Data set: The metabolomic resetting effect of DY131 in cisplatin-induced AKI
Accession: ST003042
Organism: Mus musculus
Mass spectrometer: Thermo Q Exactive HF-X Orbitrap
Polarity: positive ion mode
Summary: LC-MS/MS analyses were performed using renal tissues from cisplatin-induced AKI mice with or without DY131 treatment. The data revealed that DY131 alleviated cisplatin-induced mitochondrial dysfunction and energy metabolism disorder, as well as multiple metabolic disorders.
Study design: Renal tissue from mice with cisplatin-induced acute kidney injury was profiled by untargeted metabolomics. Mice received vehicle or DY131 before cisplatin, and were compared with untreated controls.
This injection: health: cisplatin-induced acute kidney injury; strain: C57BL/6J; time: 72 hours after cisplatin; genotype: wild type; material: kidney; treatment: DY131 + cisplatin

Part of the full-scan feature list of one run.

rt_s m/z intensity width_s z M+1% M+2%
185 224.0 1.5e6 4 - - -
185 110.0 1.4e6 6 - - -
185 272.1 1.2e6 8 - - -
185 295.1 1.0e6 5 - - -
185 84.1 4.3e5 109 - - -
186 114.1 8.0e7 6 1 4 -
186 250.1 6.3e6 6 1 14 -
186 175.0 2.0e6 6 - - -
186 119.0 1.5e6 7 - - -
186 200.1 7.2e5 6 - - -
186 227.1 6.8e5 4 - - -
187 268.1 2.6e8 6 1 10 1
187 404.1 4.3e6 6 1 17 -
188 136.1 7.2e7 9 - - -
189 717.1 9.4e5 8 - - -
189 715.1 1.6e6 8 - - -
189 711.1 1.6e6 9 - - -
189 709.1 8.5e5 8 - - -
190 713.1 1.9e6 9 - - -
192 320.1 1.1e6 4 - - -
192 336.1 5.8e5 4 - - -
192 338.0 4.5e5 6 - - -
192 188.1 3.9e5 6 - - -
193 177.1 4.2e5 7 - - -
193 340.0 4.1e5 6 - - -
194 240.1 4.3e5 4 - - -
195 331.2 3.0e6 5 1 15 4
195 198.0 8.4e5 12 - - -
197 482.4 4.1e5 5 1 37 19
198 456.4 1.0e6 4 - - -
198 480.4 5.8e5 4 1 28 -
199 454.4 2.4e6 4 1 24 -
199 472.3 1.3e6 4 1 28 -
199 701.6 8.4e6 7 1 42 -
200 428.4 9.2e6 5 1 25 -
200 448.3 4.5e6 5 1 33 -
200 128.1 4.1e6 8 - - -
200 222.1 1.8e6 20 - - -
200 452.4 1.3e6 5 1 28 -
200 165.1 9.6e5 20 - - -
